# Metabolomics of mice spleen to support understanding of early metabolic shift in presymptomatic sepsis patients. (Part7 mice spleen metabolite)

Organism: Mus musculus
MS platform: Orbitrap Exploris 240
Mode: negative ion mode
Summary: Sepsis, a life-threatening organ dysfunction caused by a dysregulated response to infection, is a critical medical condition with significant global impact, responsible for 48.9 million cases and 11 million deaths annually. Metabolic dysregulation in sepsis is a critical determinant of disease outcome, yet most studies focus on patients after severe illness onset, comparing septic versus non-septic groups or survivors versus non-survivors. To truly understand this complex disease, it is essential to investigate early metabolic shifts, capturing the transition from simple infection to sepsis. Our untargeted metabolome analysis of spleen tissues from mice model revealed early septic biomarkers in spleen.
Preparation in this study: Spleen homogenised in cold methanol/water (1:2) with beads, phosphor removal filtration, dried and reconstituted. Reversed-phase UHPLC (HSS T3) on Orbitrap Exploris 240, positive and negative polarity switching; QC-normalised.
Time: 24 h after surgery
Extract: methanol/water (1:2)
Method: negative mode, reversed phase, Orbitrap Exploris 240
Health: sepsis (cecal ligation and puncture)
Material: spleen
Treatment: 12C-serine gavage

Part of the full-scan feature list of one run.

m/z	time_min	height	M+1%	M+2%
102.934	3.94	7.8e4	-	-
242.887	3.94	6.5e4	-	-
352.853	3.94	6.5e4	-	-
307.856	3.95	1.5e5	-	-
656.715	3.97	1.0e5	-	-
205.936	3.97	5.8e4	-	-
116.929	3.98	3.1e5	-	-
511.793	3.98	1.4e5	-	-
294.110	4.00	1.5e5	13	-
267.012	4.02	5.7e4	-	-
298.050	4.02	5.5e4	-	-
343.031	4.02	5.3e4	-	-
380.224	4.03	4.5e5	13	-
132.868	4.03	3.6e5	-	-
426.230	4.03	3.1e5	16	-
134.865	4.03	2.7e5	-	-
275.044	4.03	2.6e5	-	-
286.081	4.03	2.5e5	6	12
160.842	4.03	2.2e5	-	-
332.031	4.03	2.0e5	14	-
353.060	4.03	1.7e5	16	-
126.881	4.03	1.6e5	-	-
241.083	4.03	1.6e5	-	-
331.078	4.03	1.6e5	13	-
136.910	4.03	1.5e5	-	-
444.011	4.03	1.5e5	25	-
322.003	4.03	1.4e5	9	29
494.218	4.03	1.4e5	25	-
427.183	4.03	1.3e5	17	-
379.218	4.03	1.3e5	-	-
276.052	4.03	1.1e5	-	-
128.878	4.03	1.1e5	-	-
189.040	4.03	1.1e5	-	-
136.863	4.03	1.0e5	-	-
265.015	4.03	9.3e4	-	-
157.872	4.03	9.1e4	-	-
606.945	4.03	9.0e4	32	-
277.041	4.03	8.0e4	-	-
172.868	4.03	7.9e4	-	-
294.088	4.03	7.7e4	-	-
283.077	4.03	6.9e4	-	-
336.235	4.03	6.6e4	-	-
231.054	4.03	6.1e4	-	-
370.196	4.03	5.5e4	-	-
403.008	4.03	5.5e4	-	-
162.839	4.04	2.1e5	-	-
284.066	4.04	1.6e5	-	-
170.871	4.04	1.1e5	-	-
399.066	4.04	1.1e5	12	-
311.974	4.04	8.2e4	-	-
425.224	4.04	7.8e4	-	-
164.836	4.04	7.2e4	-	-
313.971	4.04	6.1e4	-	-
187.861	4.04	6.0e4	-	-
155.874	4.05	1.6e5	-	-
100.934	4.10	2.4e5	-	-
125.899	4.10	6.9e4	-	-
283.856	4.10	6.1e4	-	-
119.908	4.10	5.4e4	-	-
179.936	4.11	1.7e5	-	-
133.907	4.11	1.2e5	-	-
238.875	4.11	1.2e5	-	-
303.914	4.11	1.1e5	-	-
293.885	4.11	1.0e5	-	-
656.715	4.11	1.0e5	32	17
248.904	4.11	9.0e4	-	-
252.916	4.11	8.6e4	-	-
102.934	4.11	7.6e4	-	-
265.890	4.11	7.5e4	-	-
220.909	4.11	6.2e4	-	-
242.887	4.11	6.1e4	-	-
233.931	4.12	1.9e5	5	-
123.902	4.12	1.8e5	-	-
275.919	4.12	9.9e4	-	-
162.893	4.12	5.9e4	-	-
101.941	4.14	1.8e5	-	-
146.931	4.14	6.2e4	-	-
264.981	4.15	3.8e5	-	-
342.997	4.15	3.0e5	-	-
143.935	4.15	1.7e5	-	-
389.003	4.15	1.5e5	-	-
596.882	4.15	1.4e5	-	-
254.952	4.15	1.4e5	-	-
266.978	4.15	1.3e5	-	-
287.987	4.15	9.8e4	-	-
332.968	4.15	9.6e4	-	-
158.908	4.15	8.3e4	-	-
213.918	4.15	7.5e4	-	-
256.949	4.15	7.1e4	-	-
292.000	4.15	6.8e4	-	-
321.015	4.16	2.7e5	9	-
166.051	4.16	1.6e5	8	-
273.015	4.16	1.4e5	-	-
370.162	4.16	8.2e4	-	-
308.078	4.17	5.5e4	-	-
852.300	4.18	3.2e5	47	14
559.181	4.18	2.0e5	30	-
363.107	4.18	1.7e5	17	33
255.960	4.18	1.6e5	-	-
130.087	4.18	1.6e5	-	-
